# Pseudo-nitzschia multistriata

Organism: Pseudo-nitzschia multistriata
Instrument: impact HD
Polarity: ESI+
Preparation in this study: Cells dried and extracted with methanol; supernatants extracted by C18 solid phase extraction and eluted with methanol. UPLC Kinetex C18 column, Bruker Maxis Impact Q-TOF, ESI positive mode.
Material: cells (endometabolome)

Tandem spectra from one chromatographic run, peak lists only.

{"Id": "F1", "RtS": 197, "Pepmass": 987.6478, "peak_list": [[104.0739, 12], [184.0488, 37], [194.9794, 6], [307.2132, 11], [361.2643, 16], [385.2701, 8], [476.3106, 12], [494.3194, 100], [495.3181, 26], [496.3303, 13], [499.2856, 5], [501.2321, 12], [502.2892, 10], [511.2851, 18]]}

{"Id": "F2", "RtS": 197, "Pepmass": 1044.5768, "peak_list": [[184.0501, 100], [385.2631, 4], [476.3069, 4], [494.3215, 43], [495.3215, 13], [520.3366, 54], [521.3417, 20], [544.3387, 4], [568.3380, 29], [569.3420, 11]]}

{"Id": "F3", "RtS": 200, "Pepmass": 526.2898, "peak_list": [[91.0179, 22], [93.0343, 20], [105.0352, 18], [119.0530, 26], [121.0692, 24], [127.0009, 18], [133.0723, 23], [145.0727, 30], [184.0510, 42], [354.2712, 22], [385.2659, 100], [386.2699, 31], [387.2814, 88], [388.2833, 34]]}

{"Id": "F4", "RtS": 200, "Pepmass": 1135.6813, "peak_list": [[104.0731, 20], [184.0499, 100], [185.0521, 8], [508.3600, 3], [520.3466, 4], [550.3250, 5], [568.3392, 99], [569.3398, 33], [570.3517, 36], [571.3531, 9], [1135.6807, 4]]}

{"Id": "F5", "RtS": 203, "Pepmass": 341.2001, "peak_list": [[91.0180, 6], [105.0368, 8], [119.0537, 7], [129.0390, 8], [131.0550, 32], [143.0554, 5], [156.0668, 9], [157.0732, 9], [159.0542, 100], [160.0576, 11], [171.0907, 9], [197.1110, 6], [225.1089, 6], [281.1763, 8]]}

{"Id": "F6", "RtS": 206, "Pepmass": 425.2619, "peak_list": [[105.0358, 31], [109.0677, 100], [110.0726, 12], [119.0536, 35], [135.0519, 29], [137.0659, 11], [143.0564, 16], [145.0726, 18], [147.0529, 12], [157.0747, 20], [159.0538, 29], [173.0708, 15], [227.1213, 11], [322.2992, 14]]}

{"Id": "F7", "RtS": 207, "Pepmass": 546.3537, "peak_list": [[86.0604, 5], [104.0732, 14], [123.0468, 4], [123.0858, 5], [157.0748, 4], [179.0269, 5], [184.0491, 100], [211.1876, 6], [236.1342, 5], [285.2273, 12], [363.2784, 4], [485.2583, 10], [544.3346, 6], [546.3603, 6]]}

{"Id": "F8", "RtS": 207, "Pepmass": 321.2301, "peak_list": [[109.0315, 6], [122.0415, 6], [135.0509, 5], [151.0843, 100], [152.0874, 13], [321.2302, 19]]}

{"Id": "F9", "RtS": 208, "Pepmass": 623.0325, "peak_list": [[289.9291, 6], [329.9481, 5], [331.9429, 13], [351.9472, 8], [393.9623, 16], [413.9674, 12], [415.9641, 13], [455.9831, 18], [475.9875, 22], [477.9840, 37], [540.0038, 92], [541.0072, 12], [558.0153, 33], [623.0328, 100]]}

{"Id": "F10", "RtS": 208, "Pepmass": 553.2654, "peak_list": [[95.0519, 21], [121.0710, 24], [151.1202, 26], [161.1059, 24], [217.1742, 58], [218.1779, 18], [230.9726, 16], [235.1868, 93], [236.1894, 19], [248.9851, 17], [309.2296, 24], [325.2227, 100], [326.2239, 26], [341.0427, 24]]}

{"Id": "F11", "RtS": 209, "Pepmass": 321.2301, "peak_list": [[95.0505, 9], [107.0532, 10], [109.0313, 12], [109.0676, 11], [133.0718, 8], [135.0506, 43], [136.0562, 11], [137.0658, 9], [147.0896, 9], [149.0695, 13], [151.0843, 100], [152.0879, 12], [303.2166, 8], [321.2303, 55]]}

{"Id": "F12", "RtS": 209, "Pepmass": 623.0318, "peak_list": [[329.9472, 5], [331.9431, 10], [351.9496, 8], [393.9619, 21], [413.9690, 11], [415.9659, 11], [455.9812, 19], [457.9751, 5], [475.9893, 20], [477.9840, 35], [540.0034, 86], [541.0078, 10], [558.0134, 29], [623.0312, 100]]}

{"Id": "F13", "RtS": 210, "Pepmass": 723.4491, "peak_list": [[109.0681, 59], [121.0689, 22], [123.0491, 18], [135.0504, 30], [149.0682, 74], [159.0557, 19], [161.0685, 25], [165.0645, 18], [173.0706, 23], [179.0823, 17], [184.0500, 100], [191.0858, 17], [440.2863, 24], [549.4807, 28]]}

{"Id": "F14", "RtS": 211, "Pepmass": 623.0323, "peak_list": [[289.9297, 6], [331.9402, 9], [333.9379, 5], [351.9497, 10], [393.9624, 17], [413.9677, 10], [415.9654, 12], [455.9821, 19], [475.9886, 18], [477.9841, 33], [540.0032, 92], [541.0038, 9], [558.0137, 32], [623.0315, 100]]}

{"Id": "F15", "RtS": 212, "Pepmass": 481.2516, "peak_list": [[95.0504, 8], [98.9489, 11], [109.0679, 5], [119.0530, 3], [121.0695, 5], [133.0698, 4], [135.0886, 4], [154.9845, 15], [161.1081, 4], [172.9954, 8], [235.1900, 4], [309.2293, 100], [310.2334, 23], [311.2419, 4]]}

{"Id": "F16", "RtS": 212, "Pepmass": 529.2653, "peak_list": [[71.0460, 5], [85.0638, 6], [95.0503, 11], [109.0682, 9], [127.0082, 4], [137.1023, 5], [190.9791, 5], [193.1712, 7], [211.1845, 79], [212.1891, 10], [229.1965, 7], [285.2285, 100], [286.2320, 21], [303.2424, 4]]}

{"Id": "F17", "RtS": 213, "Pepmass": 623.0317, "peak_list": [[289.9281, 6], [331.9416, 11], [351.9508, 6], [353.9419, 6], [393.9630, 18], [413.9684, 12], [415.9645, 11], [455.9825, 19], [475.9881, 21], [477.9836, 34], [540.0034, 89], [541.0040, 11], [558.0164, 33], [623.0320, 100]]}

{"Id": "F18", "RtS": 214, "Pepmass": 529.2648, "peak_list": [[85.0632, 5], [95.0490, 11], [97.0663, 4], [108.9949, 4], [109.0664, 10], [123.0859, 8], [137.1025, 6], [151.1220, 3], [190.9784, 9], [211.1848, 78], [212.1875, 14], [229.1955, 10], [285.2269, 100], [286.2313, 23]]}

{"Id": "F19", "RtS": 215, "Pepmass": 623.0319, "peak_list": [[289.9290, 8], [331.9422, 10], [351.9484, 6], [393.9624, 18], [413.9686, 12], [415.9639, 11], [455.9814, 18], [475.9883, 23], [477.9852, 37], [540.0041, 93], [541.0090, 10], [558.0148, 32], [591.2233, 9], [623.0326, 100]]}

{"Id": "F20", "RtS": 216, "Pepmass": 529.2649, "peak_list": [[81.0317, 4], [85.0636, 4], [95.0501, 8], [109.0680, 11], [111.0846, 7], [137.1029, 7], [190.9784, 7], [193.1743, 8], [211.1843, 70], [212.1871, 11], [229.1956, 11], [285.2284, 100], [286.2305, 19], [303.2380, 7]]}

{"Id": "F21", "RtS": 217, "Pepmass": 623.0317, "peak_list": [[269.9193, 6], [331.9444, 11], [351.9477, 7], [393.9627, 20], [413.9689, 14], [415.9655, 13], [455.9814, 17], [457.9800, 6], [475.9897, 23], [477.9858, 39], [540.0035, 99], [541.0059, 10], [558.0137, 33], [623.0315, 100]]}

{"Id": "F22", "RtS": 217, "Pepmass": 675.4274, "peak_list": [[109.0686, 17], [145.0712, 9], [149.0684, 18], [161.0686, 10], [184.0493, 100], [343.1148, 14], [444.1515, 9], [476.1872, 11], [581.2374, 8], [596.2583, 9], [613.2631, 10], [641.2617, 15], [672.2766, 34], [673.2756, 17]]}

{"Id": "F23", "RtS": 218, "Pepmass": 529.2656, "peak_list": [[71.0456, 5], [85.0646, 8], [97.0663, 6], [123.0854, 6], [137.1035, 8], [190.9773, 5], [193.1754, 14], [211.1856, 60], [212.1905, 11], [229.1960, 10], [247.2123, 7], [285.2288, 100], [286.2314, 17], [303.2394, 5]]}

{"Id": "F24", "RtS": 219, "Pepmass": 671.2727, "peak_list": [[109.0675, 35], [133.0719, 13], [184.0491, 100], [444.1458, 20], [476.1753, 20], [563.2212, 14], [581.2330, 17], [605.2346, 22], [609.2622, 17], [637.2641, 84], [638.2684, 31], [639.2891, 13], [641.2648, 28], [669.2914, 36]]}

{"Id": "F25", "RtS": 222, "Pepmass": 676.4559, "peak_list": [[86.0601, 4], [109.0680, 3], [184.0495, 100], [185.0522, 7], [351.2424, 8], [555.2247, 5], [595.2543, 17], [596.2626, 5], [601.2865, 3], [615.2439, 8], [616.2474, 3], [617.2371, 25], [618.2374, 6], [676.4523, 6]]}

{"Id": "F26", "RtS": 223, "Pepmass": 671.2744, "peak_list": [[184.0506, 27], [508.2412, 29], [539.2635, 21], [567.2581, 65], [568.2615, 23], [595.2531, 27], [599.2847, 100], [600.2908, 36], [615.2482, 26], [637.2656, 22], [639.2473, 43], [640.2474, 22], [669.2944, 49], [671.2764, 53]]}

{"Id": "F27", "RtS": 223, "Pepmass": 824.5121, "peak_list": [[184.0497, 100], [185.0516, 5], [499.2796, 3], [639.4221, 66], [640.4255, 24], [641.4383, 8], [763.4210, 16], [764.4296, 7], [765.4293, 3], [822.4896, 7], [824.5062, 9]]}

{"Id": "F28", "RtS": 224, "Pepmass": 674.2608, "peak_list": [[184.0496, 34], [513.1736, 10], [514.1835, 4], [557.2336, 5], [595.2525, 6], [600.2213, 7], [601.2233, 5], [615.2448, 100], [616.2484, 55], [617.2436, 33], [618.2466, 8]]}

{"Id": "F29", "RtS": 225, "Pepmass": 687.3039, "peak_list": [[515.2054, 13], [516.2087, 20], [575.2261, 27], [580.2663, 38], [581.2696, 14], [594.2432, 20], [607.2592, 14], [621.2355, 28], [627.2798, 13], [635.2506, 100], [636.2547, 43], [653.2607, 15], [685.2790, 19], [687.3050, 17]]}

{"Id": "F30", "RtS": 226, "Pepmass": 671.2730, "peak_list": [[555.2225, 6], [563.2283, 7], [585.2669, 9], [595.2542, 20], [596.2514, 9], [615.2453, 24], [616.2471, 9], [627.2600, 11], [628.2538, 23], [629.2598, 100], [630.2637, 35], [631.2659, 11], [669.2513, 6], [671.2740, 48]]}

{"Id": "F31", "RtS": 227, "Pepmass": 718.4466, "peak_list": [[184.0499, 100], [538.2520, 9], [556.2581, 11], [584.2586, 10], [598.2780, 27], [599.2844, 16], [613.2985, 11], [625.2674, 25], [626.2669, 16], [642.2646, 10], [643.2747, 15], [653.2609, 21], [685.2908, 60], [686.2889, 29]]}

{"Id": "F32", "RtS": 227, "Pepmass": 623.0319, "peak_list": [[393.9609, 7], [415.9658, 8], [455.9806, 6], [475.9883, 7], [477.9838, 15], [540.0044, 43], [541.0037, 7], [558.0134, 14], [561.2475, 20], [562.2480, 6], [563.2618, 16], [564.2660, 7], [605.2723, 6], [623.0332, 100]]}

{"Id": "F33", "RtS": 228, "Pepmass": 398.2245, "peak_list": [[138.0620, 7], [148.9957, 100], [149.9996, 9], [239.0759, 10], [240.0840, 49], [241.0875, 13], [252.0485, 11], [266.0650, 18], [267.0721, 17], [268.0799, 34], [269.0866, 11], [296.1131, 10], [369.1837, 8], [398.2249, 44]]}

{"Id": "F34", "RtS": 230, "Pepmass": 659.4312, "peak_list": [[109.0679, 100], [119.0532, 19], [133.0712, 21], [135.0509, 27], [145.0733, 23], [147.0525, 29], [149.0679, 29], [157.0750, 34], [159.0537, 22], [161.0704, 21], [171.0916, 24], [197.1097, 24], [213.1064, 24], [215.1224, 20]]}

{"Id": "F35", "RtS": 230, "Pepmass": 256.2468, "peak_list": [[74.0197, 2], [83.0480, 2], [85.0644, 1], [88.0387, 9], [102.0575, 11], [109.0690, 1], [116.0742, 4], [130.0916, 5], [138.9886, 2], [145.0732, 2], [158.1269, 2], [186.1666, 1], [214.1941, 1], [256.2468, 100]]}

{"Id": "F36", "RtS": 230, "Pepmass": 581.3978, "peak_list": [[109.0679, 50], [119.0537, 63], [143.0568, 69], [145.0723, 58], [157.0748, 93], [171.0930, 68], [173.1080, 47], [183.0935, 77], [185.1093, 64], [195.0937, 55], [207.0952, 55], [209.1114, 100], [221.1118, 50], [579.2585, 78]]}

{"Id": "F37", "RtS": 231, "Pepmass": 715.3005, "peak_list": [[184.0488, 51], [555.2578, 46], [581.2435, 37], [581.2662, 39], [582.2438, 39], [597.2705, 88], [598.2775, 98], [599.2830, 39], [625.2652, 68], [641.2589, 38], [657.2912, 39], [685.2856, 75], [699.3035, 100], [715.2974, 94]]}

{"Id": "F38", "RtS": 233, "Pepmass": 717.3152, "peak_list": [[86.0606, 3], [184.0496, 100], [185.0548, 3], [581.2397, 12], [582.2422, 5], [596.2639, 8], [597.2683, 8], [641.2612, 3], [683.2789, 10], [684.2758, 7], [715.3026, 14], [717.3119, 6]]}

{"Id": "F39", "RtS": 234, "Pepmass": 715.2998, "peak_list": [[184.0503, 78], [194.9799, 16], [537.2437, 19], [581.2391, 72], [582.2457, 30], [596.2639, 73], [597.2653, 47], [623.2521, 20], [641.2618, 15], [683.2744, 65], [683.3116, 58], [684.2848, 18], [685.2924, 15], [715.2971, 100]]}

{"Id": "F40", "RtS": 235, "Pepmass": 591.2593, "peak_list": [[459.2133, 1], [460.2191, 2], [461.2279, 2], [473.2283, 2], [474.2368, 2], [487.2448, 7], [488.2483, 3], [530.2256, 1], [531.2365, 12], [532.2427, 10], [533.2506, 15], [534.2538, 4], [589.2436, 10], [591.2593, 100]]}

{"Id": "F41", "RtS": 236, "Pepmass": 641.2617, "peak_list": [[479.2381, 11], [494.2250, 12], [495.2346, 41], [496.2397, 16], [523.2310, 22], [537.2482, 16], [551.2623, 15], [552.2719, 67], [553.2754, 25], [554.2509, 18], [581.2386, 17], [582.2445, 29], [639.2845, 35], [641.2614, 100]]}

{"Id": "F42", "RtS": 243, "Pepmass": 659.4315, "peak_list": [[494.2625, 20], [510.2581, 28], [511.2652, 35], [537.2478, 76], [538.2524, 54], [553.2770, 30], [581.2744, 49], [582.2776, 25], [597.2704, 78], [598.2754, 52], [613.3018, 100], [614.3051, 47], [625.2660, 68], [626.2692, 31]]}

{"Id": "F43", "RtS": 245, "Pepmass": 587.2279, "peak_list": [[455.2186, 10], [456.2238, 6], [482.2045, 7], [483.2122, 18], [484.2190, 10], [511.2101, 22], [512.2140, 6], [525.2460, 7], [527.2040, 12], [528.2085, 7], [543.2349, 18], [544.2416, 6], [585.2702, 11], [587.2280, 100]]}

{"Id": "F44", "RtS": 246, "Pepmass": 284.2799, "peak_list": [[69.0273, 3], [71.0096, 5], [79.0159, 3], [85.0640, 3], [88.0384, 14], [97.0672, 5], [100.0404, 3], [102.0592, 11], [116.0751, 8], [130.0904, 4], [133.0728, 3], [214.2028, 3], [256.2529, 3], [284.2800, 100]]}

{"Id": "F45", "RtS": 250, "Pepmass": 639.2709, "peak_list": [[438.2344, 5], [479.2386, 7], [551.2626, 15], [552.2699, 11], [566.2864, 27], [567.2899, 9], [579.2434, 21], [579.2935, 19], [580.2648, 9], [580.2925, 10], [593.2733, 5], [606.2801, 6], [621.2705, 8], [639.2733, 100]]}

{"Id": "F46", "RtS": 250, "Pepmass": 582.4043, "peak_list": [[121.0699, 67], [133.0722, 51], [143.0585, 77], [157.0736, 100], [159.0906, 66], [167.0824, 50], [169.0747, 69], [171.0930, 85], [173.1081, 71], [183.0936, 89], [194.0866, 51], [197.1087, 79], [209.1146, 96], [221.1319, 58]]}

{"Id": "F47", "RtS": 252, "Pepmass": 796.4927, "peak_list": [[86.0593, 3], [146.9538, 20], [184.0497, 100], [185.0527, 6], [591.4438, 5], [613.4216, 30], [614.4263, 14], [737.4207, 12], [738.4198, 6], [792.4753, 3], [793.4828, 8], [796.4936, 11]]}

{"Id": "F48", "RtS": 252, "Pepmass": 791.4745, "peak_list": [[135.0858, 2], [146.9537, 4], [184.0494, 48], [185.0517, 3], [305.1979, 3], [489.2414, 30], [490.2477, 7], [491.2464, 2], [543.2934, 7], [544.2915, 6], [591.4415, 2], [613.4223, 14], [737.4227, 5], [791.4733, 100]]}

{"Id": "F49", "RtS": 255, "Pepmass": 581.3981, "peak_list": [[119.0542, 53], [121.0694, 46], [145.0733, 58], [157.0740, 76], [165.0652, 100], [171.0910, 53], [173.1077, 50], [183.0936, 60], [195.0945, 45], [207.0954, 46], [209.1111, 62], [221.1317, 76], [489.3307, 99], [581.3986, 97]]}

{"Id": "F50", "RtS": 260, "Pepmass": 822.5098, "peak_list": [[86.0569, 6], [146.9542, 51], [164.9647, 5], [184.0494, 55], [185.0524, 6], [617.4592, 18], [618.4608, 7], [639.4387, 100], [640.4440, 39], [641.4496, 10], [763.4352, 39], [764.4371, 21], [765.4431, 4], [822.5120, 31]]}

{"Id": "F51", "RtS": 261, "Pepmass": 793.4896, "peak_list": [[135.0871, 1], [184.0493, 10], [185.0183, 1], [243.0660, 1], [307.2142, 3], [308.2170, 1], [469.2740, 1], [491.2583, 24], [492.2598, 8], [493.2619, 1], [543.2895, 9], [544.2942, 4], [793.4902, 100]]}

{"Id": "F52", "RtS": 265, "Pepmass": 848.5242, "peak_list": [[86.0594, 12], [91.0174, 3], [146.9539, 60], [184.0499, 10], [359.2505, 5], [487.2210, 4], [643.4710, 13], [665.4547, 100], [666.4587, 55], [667.4636, 15], [789.4520, 47], [790.4545, 17], [791.4553, 6], [848.5263, 52]]}

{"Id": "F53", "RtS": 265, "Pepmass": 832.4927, "peak_list": [[120.9345, 23], [145.9704, 7], [163.9817, 30], [184.0489, 76], [185.0537, 14], [669.4885, 14], [670.4902, 7], [691.4702, 100], [692.4747, 39], [693.4830, 13], [709.4742, 6], [789.4515, 23], [790.4517, 11], [832.4894, 26]]}

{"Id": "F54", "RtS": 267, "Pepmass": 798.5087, "peak_list": [[86.0592, 6], [146.9532, 67], [184.0494, 45], [309.2281, 7], [437.1983, 8], [593.4557, 16], [594.4567, 10], [615.4368, 100], [616.4418, 42], [617.4427, 10], [739.4307, 34], [740.4367, 20], [741.4453, 6], [798.5082, 40]]}

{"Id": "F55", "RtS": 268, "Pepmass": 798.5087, "peak_list": [[86.0585, 7], [146.9538, 54], [164.9668, 4], [184.0494, 33], [309.2282, 4], [593.4552, 15], [594.4604, 5], [615.4382, 100], [616.4403, 44], [617.4439, 10], [739.4347, 39], [740.4363, 18], [795.4999, 5], [798.5102, 41]]}

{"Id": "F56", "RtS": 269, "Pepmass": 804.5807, "peak_list": [[146.9540, 4], [184.0501, 100], [185.0520, 7], [236.1324, 9], [237.1350, 4], [502.3545, 5], [520.3593, 22], [521.3680, 8], [745.4988, 3], [802.5400, 4], [804.5829, 47]]}

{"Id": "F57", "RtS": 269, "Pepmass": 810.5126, "peak_list": [[117.0365, 3], [131.0536, 4], [157.0766, 3], [184.0491, 100], [185.0498, 12], [385.2640, 11], [669.4854, 20], [670.4958, 10], [671.4976, 4], [755.4234, 4], [806.5977, 3], [807.5845, 4]]}

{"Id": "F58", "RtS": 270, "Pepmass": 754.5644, "peak_list": [[146.9523, 5], [184.0508, 73], [185.0540, 11], [236.1303, 29], [237.1340, 5], [452.3314, 8], [470.3430, 62], [471.3469, 20], [502.3506, 6], [520.3596, 20], [521.3687, 10], [569.4556, 5], [752.5211, 4], [754.5648, 100]]}

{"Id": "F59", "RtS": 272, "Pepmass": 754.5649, "peak_list": [[144.0763, 6], [146.9548, 7], [184.0495, 100], [185.0523, 6], [236.1307, 32], [237.1362, 7], [452.3266, 6], [470.3413, 52], [471.3459, 10], [502.3470, 5], [520.3588, 18], [521.3633, 11], [617.4500, 6], [754.5641, 99]]}

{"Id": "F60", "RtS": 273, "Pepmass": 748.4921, "peak_list": [[86.0579, 6], [146.9532, 76], [164.9673, 5], [184.0498, 69], [185.0528, 6], [543.4390, 34], [544.4407, 10], [565.4216, 100], [566.4227, 27], [567.4295, 6], [689.4149, 41], [690.4241, 25], [745.4921, 5], [748.4888, 37]]}
